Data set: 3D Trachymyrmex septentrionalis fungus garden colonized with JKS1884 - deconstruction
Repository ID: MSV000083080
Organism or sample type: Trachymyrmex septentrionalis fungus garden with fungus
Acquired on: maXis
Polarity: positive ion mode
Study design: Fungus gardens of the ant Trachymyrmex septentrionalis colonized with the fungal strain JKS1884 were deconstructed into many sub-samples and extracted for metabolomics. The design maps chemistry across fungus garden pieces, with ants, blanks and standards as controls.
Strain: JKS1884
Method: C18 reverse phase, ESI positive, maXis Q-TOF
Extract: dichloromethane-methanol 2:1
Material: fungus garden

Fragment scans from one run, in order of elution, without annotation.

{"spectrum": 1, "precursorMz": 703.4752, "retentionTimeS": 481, "data": [
  {"moz": 207.0974, "relInt": 17},
  {"moz": 335.2206, "relInt": 15},
  {"moz": 391.2421, "relInt": 17},
  {"moz": 446.2617, "relInt": 22},
  {"moz": 463.2638, "relInt": 41},
  {"moz": 487.2667, "relInt": 100},
  {"moz": 488.2702, "relInt": 21},
  {"moz": 575.3578, "relInt": 35},
  {"moz": 597.3756, "relInt": 15},
  {"moz": 615.3876, "relInt": 36}
]}

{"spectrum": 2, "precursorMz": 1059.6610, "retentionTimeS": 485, "data": [
  {"moz": 429.2257, "relInt": 18},
  {"moz": 603.3529, "relInt": 17},
  {"moz": 629.3692, "relInt": 36},
  {"moz": 755.4703, "relInt": 21},
  {"moz": 783.5007, "relInt": 27},
  {"moz": 901.5638, "relInt": 32},
  {"moz": 941.6032, "relInt": 19},
  {"moz": 942.6022, "relInt": 21},
  {"moz": 971.5726, "relInt": 25},
  {"moz": 1059.6644, "relInt": 100}
]}

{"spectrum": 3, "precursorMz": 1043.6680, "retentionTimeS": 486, "data": [
  {"moz": 501.2743, "relInt": 21},
  {"moz": 683.4050, "relInt": 26},
  {"moz": 795.4676, "relInt": 21},
  {"moz": 883.5529, "relInt": 26},
  {"moz": 884.5640, "relInt": 26},
  {"moz": 885.5624, "relInt": 34},
  {"moz": 955.5817, "relInt": 24},
  {"moz": 956.5716, "relInt": 22},
  {"moz": 1041.6542, "relInt": 35},
  {"moz": 1043.6742, "relInt": 100}
]}

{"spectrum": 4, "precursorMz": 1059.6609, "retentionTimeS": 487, "data": [
  {"moz": 333.2050, "relInt": 26},
  {"moz": 589.3403, "relInt": 29},
  {"moz": 629.3654, "relInt": 31},
  {"moz": 643.3778, "relInt": 28},
  {"moz": 755.4755, "relInt": 31},
  {"moz": 903.5787, "relInt": 29},
  {"moz": 973.5917, "relInt": 84},
  {"moz": 974.5938, "relInt": 41},
  {"moz": 1025.6577, "relInt": 25},
  {"moz": 1059.6610, "relInt": 100}
]}

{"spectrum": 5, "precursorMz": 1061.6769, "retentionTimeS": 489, "data": [
  {"moz": 333.2009, "relInt": 11},
  {"moz": 589.3321, "relInt": 11},
  {"moz": 629.3653, "relInt": 11},
  {"moz": 755.4676, "relInt": 11},
  {"moz": 813.4771, "relInt": 12},
  {"moz": 903.5829, "relInt": 13},
  {"moz": 973.5905, "relInt": 56},
  {"moz": 974.5934, "relInt": 32},
  {"moz": 1059.6669, "relInt": 12},
  {"moz": 1061.6779, "relInt": 100}
]}

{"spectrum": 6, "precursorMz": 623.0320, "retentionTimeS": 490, "data": [
  {"moz": 393.9701, "relInt": 22},
  {"moz": 413.9760, "relInt": 12},
  {"moz": 415.9728, "relInt": 15},
  {"moz": 455.9863, "relInt": 18},
  {"moz": 475.9935, "relInt": 20},
  {"moz": 477.9898, "relInt": 39},
  {"moz": 540.0060, "relInt": 93},
  {"moz": 558.0174, "relInt": 32},
  {"moz": 620.7048, "relInt": 15},
  {"moz": 623.0337, "relInt": 100}
]}

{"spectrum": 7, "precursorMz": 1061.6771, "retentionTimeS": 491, "data": [
  {"moz": 589.3329, "relInt": 11},
  {"moz": 629.3632, "relInt": 9},
  {"moz": 741.4616, "relInt": 10},
  {"moz": 755.4705, "relInt": 12},
  {"moz": 813.4794, "relInt": 14},
  {"moz": 901.5682, "relInt": 14},
  {"moz": 903.5798, "relInt": 18},
  {"moz": 973.5870, "relInt": 45},
  {"moz": 974.5927, "relInt": 25},
  {"moz": 1061.6760, "relInt": 100}
]}

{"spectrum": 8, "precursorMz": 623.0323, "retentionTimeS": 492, "data": [
  {"moz": 393.9694, "relInt": 25},
  {"moz": 413.9744, "relInt": 14},
  {"moz": 455.9877, "relInt": 19},
  {"moz": 475.9946, "relInt": 24},
  {"moz": 477.9870, "relInt": 36},
  {"moz": 540.0056, "relInt": 100},
  {"moz": 541.0089, "relInt": 12},
  {"moz": 558.0161, "relInt": 29},
  {"moz": 620.7086, "relInt": 15},
  {"moz": 623.0319, "relInt": 96}
]}

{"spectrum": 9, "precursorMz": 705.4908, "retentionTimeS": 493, "data": [
  {"moz": 139.0379, "relInt": 31},
  {"moz": 211.0571, "relInt": 63},
  {"moz": 223.1300, "relInt": 88},
  {"moz": 295.1506, "relInt": 30},
  {"moz": 311.1467, "relInt": 41},
  {"moz": 335.2158, "relInt": 29},
  {"moz": 351.1777, "relInt": 41},
  {"moz": 463.2645, "relInt": 75},
  {"moz": 487.2657, "relInt": 30},
  {"moz": 617.4023, "relInt": 100}
]}

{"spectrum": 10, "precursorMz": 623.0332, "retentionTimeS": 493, "data": [
  {"moz": 331.9548, "relInt": 15},
  {"moz": 393.9710, "relInt": 21},
  {"moz": 413.9776, "relInt": 14},
  {"moz": 455.9880, "relInt": 19},
  {"moz": 475.9929, "relInt": 26},
  {"moz": 477.9898, "relInt": 39},
  {"moz": 540.0066, "relInt": 97},
  {"moz": 558.0165, "relInt": 35},
  {"moz": 620.7056, "relInt": 16},
  {"moz": 623.0323, "relInt": 100}
]}

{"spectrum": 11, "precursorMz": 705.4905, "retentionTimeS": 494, "data": [
  {"moz": 207.0996, "relInt": 19},
  {"moz": 263.1246, "relInt": 21},
  {"moz": 463.2644, "relInt": 54},
  {"moz": 464.2686, "relInt": 17},
  {"moz": 487.2669, "relInt": 100},
  {"moz": 488.2701, "relInt": 29},
  {"moz": 557.3438, "relInt": 24},
  {"moz": 575.3544, "relInt": 53},
  {"moz": 617.4018, "relInt": 55},
  {"moz": 618.4049, "relInt": 23}
]}

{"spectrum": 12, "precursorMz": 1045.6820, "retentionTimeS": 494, "data": [
  {"moz": 741.4660, "relInt": 14},
  {"moz": 755.4720, "relInt": 13},
  {"moz": 797.4863, "relInt": 11},
  {"moz": 867.5710, "relInt": 11},
  {"moz": 883.5624, "relInt": 13},
  {"moz": 885.5664, "relInt": 18},
  {"moz": 957.5927, "relInt": 38},
  {"moz": 958.5985, "relInt": 24},
  {"moz": 1043.6648, "relInt": 24},
  {"moz": 1045.6798, "relInt": 100}
]}

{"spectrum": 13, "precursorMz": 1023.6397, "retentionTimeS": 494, "data": [
  {"moz": 315.1949, "relInt": 8},
  {"moz": 340.3938, "relInt": 100},
  {"moz": 341.3958, "relInt": 21},
  {"moz": 508.5853, "relInt": 12},
  {"moz": 669.3937, "relInt": 9},
  {"moz": 709.4310, "relInt": 7},
  {"moz": 739.4477, "relInt": 11},
  {"moz": 781.4914, "relInt": 8},
  {"moz": 820.5032, "relInt": 8},
  {"moz": 1023.6431, "relInt": 13}
]}

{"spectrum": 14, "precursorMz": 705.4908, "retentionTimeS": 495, "data": [
  {"moz": 207.0990, "relInt": 42},
  {"moz": 263.1268, "relInt": 31},
  {"moz": 423.2323, "relInt": 63},
  {"moz": 435.2336, "relInt": 55},
  {"moz": 463.2641, "relInt": 56},
  {"moz": 487.2670, "relInt": 95},
  {"moz": 557.3417, "relInt": 59},
  {"moz": 575.3554, "relInt": 100},
  {"moz": 577.3682, "relInt": 39},
  {"moz": 617.4057, "relInt": 36}
]}

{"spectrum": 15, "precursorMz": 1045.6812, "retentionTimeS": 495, "data": [
  {"moz": 333.2056, "relInt": 22},
  {"moz": 335.2145, "relInt": 20},
  {"moz": 536.6113, "relInt": 30},
  {"moz": 629.3721, "relInt": 22},
  {"moz": 885.5776, "relInt": 33},
  {"moz": 956.5656, "relInt": 21},
  {"moz": 957.5913, "relInt": 22},
  {"moz": 958.5981, "relInt": 22},
  {"moz": 1043.6626, "relInt": 76},
  {"moz": 1045.6843, "relInt": 100}
]}

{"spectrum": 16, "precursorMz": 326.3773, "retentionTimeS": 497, "data": [
  {"moz": 169.0931, "relInt": 6},
  {"moz": 174.1383, "relInt": 6},
  {"moz": 201.0831, "relInt": 7},
  {"moz": 215.1876, "relInt": 6},
  {"moz": 284.3291, "relInt": 96},
  {"moz": 285.3300, "relInt": 15},
  {"moz": 324.3210, "relInt": 23},
  {"moz": 326.3821, "relInt": 100}
]}

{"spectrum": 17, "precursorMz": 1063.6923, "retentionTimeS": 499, "data": [
  {"moz": 587.3615, "relInt": 12},
  {"moz": 589.3325, "relInt": 13},
  {"moz": 889.5568, "relInt": 11},
  {"moz": 903.5908, "relInt": 13},
  {"moz": 904.5904, "relInt": 12},
  {"moz": 933.5668, "relInt": 11},
  {"moz": 975.6041, "relInt": 13},
  {"moz": 1060.6583, "relInt": 13},
  {"moz": 1061.6808, "relInt": 26},
  {"moz": 1063.6910, "relInt": 100}
]}

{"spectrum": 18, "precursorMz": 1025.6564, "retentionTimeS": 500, "data": [
  {"moz": 629.3661, "relInt": 38},
  {"moz": 669.3955, "relInt": 59},
  {"moz": 683.4445, "relInt": 32},
  {"moz": 739.4734, "relInt": 32},
  {"moz": 779.4731, "relInt": 63},
  {"moz": 781.4844, "relInt": 40},
  {"moz": 867.5599, "relInt": 39},
  {"moz": 937.5702, "relInt": 41},
  {"moz": 939.5778, "relInt": 42},
  {"moz": 1025.6515, "relInt": 100}
]}

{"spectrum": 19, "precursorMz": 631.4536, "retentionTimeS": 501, "data": [
  {"moz": 207.0998, "relInt": 35},
  {"moz": 233.1153, "relInt": 10},
  {"moz": 261.1438, "relInt": 19},
  {"moz": 305.1370, "relInt": 18},
  {"moz": 317.2072, "relInt": 45},
  {"moz": 319.2213, "relInt": 12},
  {"moz": 389.2310, "relInt": 12},
  {"moz": 501.3170, "relInt": 100},
  {"moz": 502.3223, "relInt": 32},
  {"moz": 631.4544, "relInt": 16}
]}

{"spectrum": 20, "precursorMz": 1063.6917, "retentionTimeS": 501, "data": [
  {"moz": 587.3532, "relInt": 10},
  {"moz": 589.3333, "relInt": 10},
  {"moz": 603.3530, "relInt": 11},
  {"moz": 743.4630, "relInt": 9},
  {"moz": 901.5884, "relInt": 9},
  {"moz": 903.5781, "relInt": 23},
  {"moz": 904.5887, "relInt": 11},
  {"moz": 1029.6893, "relInt": 9},
  {"moz": 1061.6729, "relInt": 19},
  {"moz": 1063.6882, "relInt": 100}
]}

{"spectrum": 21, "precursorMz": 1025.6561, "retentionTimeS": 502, "data": [
  {"moz": 629.3628, "relInt": 74},
  {"moz": 630.3713, "relInt": 38},
  {"moz": 669.4028, "relInt": 41},
  {"moz": 739.4430, "relInt": 39},
  {"moz": 781.4870, "relInt": 43},
  {"moz": 867.5520, "relInt": 55},
  {"moz": 868.5657, "relInt": 30},
  {"moz": 939.5853, "relInt": 42},
  {"moz": 979.6095, "relInt": 38},
  {"moz": 1025.6536, "relInt": 100}
]}

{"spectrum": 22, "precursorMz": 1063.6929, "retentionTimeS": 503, "data": [
  {"moz": 629.3710, "relInt": 17},
  {"moz": 773.4406, "relInt": 24},
  {"moz": 813.4775, "relInt": 15},
  {"moz": 901.5674, "relInt": 18},
  {"moz": 903.5806, "relInt": 32},
  {"moz": 933.5567, "relInt": 24},
  {"moz": 973.5879, "relInt": 16},
  {"moz": 1060.6830, "relInt": 20},
  {"moz": 1061.6824, "relInt": 35},
  {"moz": 1063.6874, "relInt": 100}
]}

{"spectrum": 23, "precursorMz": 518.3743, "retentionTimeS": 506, "data": [
  {"moz": 249.0669, "relInt": 7},
  {"moz": 305.1287, "relInt": 28},
  {"moz": 306.1335, "relInt": 4},
  {"moz": 361.1917, "relInt": 100},
  {"moz": 362.1950, "relInt": 23},
  {"moz": 363.1987, "relInt": 2},
  {"moz": 417.2549, "relInt": 38},
  {"moz": 418.2581, "relInt": 10},
  {"moz": 473.3184, "relInt": 13},
  {"moz": 474.3210, "relInt": 3}
]}

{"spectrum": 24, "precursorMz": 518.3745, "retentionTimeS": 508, "data": [
  {"moz": 249.0648, "relInt": 7},
  {"moz": 270.3148, "relInt": 5},
  {"moz": 305.1283, "relInt": 28},
  {"moz": 306.1302, "relInt": 6},
  {"moz": 361.1921, "relInt": 100},
  {"moz": 362.1930, "relInt": 21},
  {"moz": 417.2525, "relInt": 31},
  {"moz": 418.2527, "relInt": 5},
  {"moz": 473.3171, "relInt": 10},
  {"moz": 474.3175, "relInt": 4}
]}

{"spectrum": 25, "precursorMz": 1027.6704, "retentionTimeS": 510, "data": [
  {"moz": 629.3667, "relInt": 40},
  {"moz": 723.4525, "relInt": 23},
  {"moz": 741.4517, "relInt": 36},
  {"moz": 781.4863, "relInt": 36},
  {"moz": 869.5752, "relInt": 37},
  {"moz": 870.5772, "relInt": 25},
  {"moz": 939.5838, "relInt": 46},
  {"moz": 940.5815, "relInt": 27},
  {"moz": 941.5919, "relInt": 24},
  {"moz": 1027.6696, "relInt": 100}
]}

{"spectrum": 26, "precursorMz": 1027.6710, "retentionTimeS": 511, "data": [
  {"moz": 536.6097, "relInt": 32},
  {"moz": 589.3389, "relInt": 28},
  {"moz": 629.3666, "relInt": 62},
  {"moz": 669.3956, "relInt": 27},
  {"moz": 739.4439, "relInt": 28},
  {"moz": 741.4532, "relInt": 33},
  {"moz": 869.5766, "relInt": 36},
  {"moz": 939.5820, "relInt": 37},
  {"moz": 981.6276, "relInt": 31},
  {"moz": 1027.6705, "relInt": 100}
]}

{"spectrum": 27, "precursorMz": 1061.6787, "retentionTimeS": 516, "data": [
  {"moz": 365.2245, "relInt": 26},
  {"moz": 589.3398, "relInt": 26},
  {"moz": 601.3353, "relInt": 32},
  {"moz": 603.3535, "relInt": 32},
  {"moz": 615.3515, "relInt": 27},
  {"moz": 629.3757, "relInt": 28},
  {"moz": 729.4434, "relInt": 29},
  {"moz": 771.4811, "relInt": 34},
  {"moz": 889.5705, "relInt": 34},
  {"moz": 1061.6876, "relInt": 100}
]}

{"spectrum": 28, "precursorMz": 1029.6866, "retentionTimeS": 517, "data": [
  {"moz": 669.4009, "relInt": 24},
  {"moz": 739.4763, "relInt": 29},
  {"moz": 755.4739, "relInt": 28},
  {"moz": 853.5058, "relInt": 46},
  {"moz": 854.5149, "relInt": 23},
  {"moz": 923.5878, "relInt": 27},
  {"moz": 941.5960, "relInt": 99},
  {"moz": 942.6014, "relInt": 55},
  {"moz": 1027.6694, "relInt": 28},
  {"moz": 1029.6874, "relInt": 100}
]}

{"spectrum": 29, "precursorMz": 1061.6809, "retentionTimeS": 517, "data": [
  {"moz": 405.2186, "relInt": 50},
  {"moz": 589.3420, "relInt": 53},
  {"moz": 605.3643, "relInt": 55},
  {"moz": 617.3630, "relInt": 53},
  {"moz": 631.3620, "relInt": 59},
  {"moz": 641.3776, "relInt": 46},
  {"moz": 889.5588, "relInt": 46},
  {"moz": 891.5760, "relInt": 47},
  {"moz": 947.6076, "relInt": 51},
  {"moz": 1061.6812, "relInt": 100}
]}

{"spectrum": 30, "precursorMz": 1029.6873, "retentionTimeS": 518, "data": [
  {"moz": 629.3656, "relInt": 25},
  {"moz": 781.4863, "relInt": 30},
  {"moz": 783.4999, "relInt": 20},
  {"moz": 853.5113, "relInt": 39},
  {"moz": 854.5125, "relInt": 22},
  {"moz": 923.5857, "relInt": 23},
  {"moz": 941.5949, "relInt": 100},
  {"moz": 942.6030, "relInt": 52},
  {"moz": 943.6060, "relInt": 18},
  {"moz": 1029.6832, "relInt": 91}
]}
